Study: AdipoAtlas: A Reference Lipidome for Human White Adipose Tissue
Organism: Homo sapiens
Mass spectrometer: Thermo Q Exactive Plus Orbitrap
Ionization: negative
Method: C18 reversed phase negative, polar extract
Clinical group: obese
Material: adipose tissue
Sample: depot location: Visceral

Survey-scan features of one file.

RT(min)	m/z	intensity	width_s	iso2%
16.70	669.511	8.0e4	10	-
16.70	802.595	7.3e4	11	-
16.70	689.495	6.8e4	10	-
16.70	580.511	5.9e4	9	-
16.70	313.078	5.2e4	7	-
16.71	165.041	4.9e4	9	-
16.74	806.573	7.7e4	15	-
16.74	696.497	6.9e4	13	-
16.74	802.610	4.5e4	15	-
16.75	739.511	3.1e5	12	-
16.75	555.517	1.3e5	11	-
16.75	132.868	7.4e5	4	-
16.76	802.521	7.9e4	16	-
16.77	740.513	7.1e4	7	-
16.79	872.554	1.3e5	21	-
16.80	738.508	7.1e5	11	-
16.80	568.494	5.8e5	11	9
16.80	764.523	4.2e5	12	-
16.80	792.531	1.2e5	20	-
16.80	200.642	4.5e4	15	-
16.82	834.565	1.3e5	13	-
16.82	749.581	1.1e6	15	-
16.82	870.547	9.5e5	21	-
16.82	132.868	9.1e5	6	-
16.82	178.978	1.7e5	10	-
16.82	932.518	8.1e4	21	-
16.82	819.550	4.3e4	20	-
16.83	100.905	1.3e5	6	-
16.84	115.920	9.2e4	9	-
16.85	751.587	1.2e5	16	-
16.85	835.568	7.7e4	15	-
16.85	802.529	5.2e4	3	-
16.86	871.551	4.4e5	21	-
16.86	206.972	2.4e5	4	-
16.86	121.029	8.1e4	13	-
16.88	933.522	4.6e4	18	-
16.88	689.558	4.1e4	8	-
16.88	115.021	7.7e4	41	-
16.89	158.978	2.8e5	20	-
16.89	939.538	1.2e5	18	-
16.90	206.972	2.7e5	5	-
16.90	770.534	1.3e5	12	-
16.90	817.569	8.2e4	15	12
16.92	796.550	5.1e4	10	-
16.93	742.539	3.2e5	12	-
16.93	938.535	2.5e5	20	-
16.93	810.528	4.6e4	12	-
16.93	594.510	4.5e4	13	-
16.93	860.518	4.5e4	16	-
16.94	598.505	6.9e4	11	-
16.94	1006.522	6.4e4	13	-
16.95	139.007	1.8e5	8	-
16.95	758.533	7.3e4	14	-
16.97	206.972	2.7e5	3	-
16.97	108.935	1.4e5	9	-
16.97	226.966	1.1e5	7	-
16.98	714.508	6.4e5	11	-
16.98	178.978	2.2e5	34	-
16.98	782.495	7.0e4	8	-
16.98	716.514	6.3e4	9	-
16.98	160.976	5.5e4	27	-
16.99	740.523	3.7e5	11	-
17.00	206.972	2.7e5	4	-
17.01	134.865	7.3e5	42	-
17.01	158.978	3.6e5	11	-
17.01	715.511	2.9e5	10	-
17.01	226.966	1.1e5	8	-
17.01	747.516	3.9e5	10	-
17.01	100.905	1.4e5	15	-
17.01	814.500	7.7e4	8	17
17.03	139.007	1.6e5	2	-
17.04	746.513	8.2e5	11	-
17.04	809.553	1.0e5	10	-
17.04	774.536	6.1e4	12	-
17.07	772.528	1.9e5	12	-
17.07	865.591	5.0e5	18	-
17.07	761.581	3.0e5	12	12
17.07	206.972	2.4e5	3	-
17.07	808.549	1.9e5	11	-
17.07	773.532	1.6e5	12	-
17.07	933.579	1.3e5	19	-
17.07	734.534	1.2e5	13	12
17.07	927.562	4.7e4	17	-
17.09	786.528	4.7e4	18	-
17.11	206.972	2.6e5	4	-
17.11	627.464	6.8e4	16	-
17.12	764.544	3.1e5	15	-
17.14	866.594	2.4e5	18	8
17.14	566.515	5.3e5	11	7
17.14	796.598	3.8e5	15	-
17.14	737.582	4.5e4	4	-
17.16	158.978	3.1e5	6	-
17.16	897.567	1.1e5	35	-
17.19	792.568	4.1e4	13	-
17.20	880.559	4.5e4	12	-
17.21	790.560	4.0e5	17	-
17.22	836.581	5.4e5	15	-
17.22	760.549	3.2e5	17	-
17.22	878.552	2.5e5	13	-
17.22	896.563	2.4e5	36	-
